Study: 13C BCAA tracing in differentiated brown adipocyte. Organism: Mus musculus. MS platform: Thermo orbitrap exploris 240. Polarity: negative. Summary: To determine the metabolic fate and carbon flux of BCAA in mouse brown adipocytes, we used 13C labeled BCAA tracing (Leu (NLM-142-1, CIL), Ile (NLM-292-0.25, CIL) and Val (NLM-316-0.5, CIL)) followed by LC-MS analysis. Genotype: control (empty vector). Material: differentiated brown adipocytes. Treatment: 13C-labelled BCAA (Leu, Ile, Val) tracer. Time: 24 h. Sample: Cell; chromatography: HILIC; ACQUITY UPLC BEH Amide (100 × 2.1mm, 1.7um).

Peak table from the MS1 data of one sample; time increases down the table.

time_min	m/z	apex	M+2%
7.83	547.1215	1.0e5	-
7.83	247.9845	9.0e4	-
7.83	382.0557	8.5e4	-
7.83	499.0418	8.5e4	-
7.83	399.0095	7.9e4	-
7.85	207.0421	8.3e5	-
7.85	112.9856	6.6e5	-
7.85	118.9986	4.9e5	-
7.85	119.0350	4.3e5	-
7.85	136.9645	2.9e5	-
7.85	798.0660	2.7e5	-
7.85	378.9945	2.0e5	-
7.85	415.9899	9.5e4	-
7.85	643.0252	8.6e4	-
7.85	127.0311	8.2e4	-
7.85	470.0469	7.7e4	-
7.86	154.9751	3.4e5	-
7.86	314.0137	2.8e5	-
7.86	192.0230	1.9e5	-
7.86	303.0835	1.9e5	-
7.86	232.9524	1.8e5	-
7.86	193.0264	1.5e5	-
7.86	288.9497	1.5e5	-
7.86	455.0472	1.4e5	-
7.86	291.0835	1.0e5	-
7.86	312.0193	1.0e5	-
7.86	310.9299	9.2e4	-
7.86	820.0477	8.5e4	-
7.86	313.9691	8.5e4	-
7.86	211.0555	7.8e4	-
7.87	236.9880	7.3e5	-
7.87	314.9655	3.7e5	-
7.87	297.0036	2.4e5	-
7.87	209.0091	9.7e4	-
7.87	189.0405	9.5e4	-
7.89	587.0300	6.5e5	6
7.89	129.0194	3.6e5	-
7.89	467.0350	3.6e5	-
7.89	271.0573	3.2e5	-
7.90	260.0412	2.9e5	-
7.90	273.0382	1.3e5	-
7.90	206.9969	7.8e4	-
7.90	222.0611	7.5e4	-
7.91	175.0248	6.7e5	-
7.91	112.9856	6.2e5	-
7.91	132.0303	2.4e5	-
7.91	157.0142	9.4e4	-
7.93	359.0638	6.4e5	10
7.93	441.0672	1.7e5	-
7.93	168.9908	1.2e5	-
7.96	235.9536	1.0e6	-
7.96	278.0006	2.2e5	-
7.96	154.0622	2.2e5	-
7.96	561.1082	9.2e4	-
7.96	240.8708	8.8e4	-
7.97	237.0075	1.7e5	-
7.98	354.0608	1.1e6	10
7.98	376.0428	2.3e5	-
7.98	195.9058	2.2e5	-
7.98	236.9531	1.8e5	-
7.98	196.9943	1.3e5	-
7.98	398.0248	1.1e5	-
7.98	173.9574	1.0e5	-
7.98	283.0287	8.5e4	-
7.98	210.9316	7.9e4	-
7.98	146.0459	7.5e4	-
8.00	172.9579	1.1e6	-
8.00	313.9311	3.4e5	-
8.00	588.0753	2.7e5	-
8.00	208.9346	1.9e5	-
8.00	232.9791	1.7e5	-
8.00	154.9474	1.6e5	-
8.00	399.9238	1.1e5	-
8.00	232.9247	1.1e5	-
8.00	299.0063	1.0e5	-
8.00	246.9812	9.3e4	-
8.00	146.9660	8.9e4	-
8.00	305.0232	8.3e4	-
8.01	223.0200	1.9e5	-
8.01	181.0094	8.0e4	-
8.03	272.8833	2.4e5	-
8.03	580.0591	1.4e5	-
8.03	211.0554	1.2e5	-
8.04	207.0421	1.2e6	-
8.04	448.0039	3.5e5	-
8.04	145.0142	2.5e5	-
8.04	204.0149	2.1e5	-
8.04	312.0193	1.2e5	-
8.04	530.0072	1.1e5	-
8.05	73.0295	3.3e5	-
8.05	677.1130	1.9e5	-
8.05	438.0207	1.2e5	-
8.05	322.0447	9.0e4	-
8.07	166.9751	7.2e5	-
8.07	78.9590	4.0e5	-
8.07	244.9525	3.3e5	-
8.07	184.9857	3.2e5	-
8.07	111.0087	3.0e5	-
8.07	310.9300	1.3e5	-
8.07	322.9299	1.2e5	-
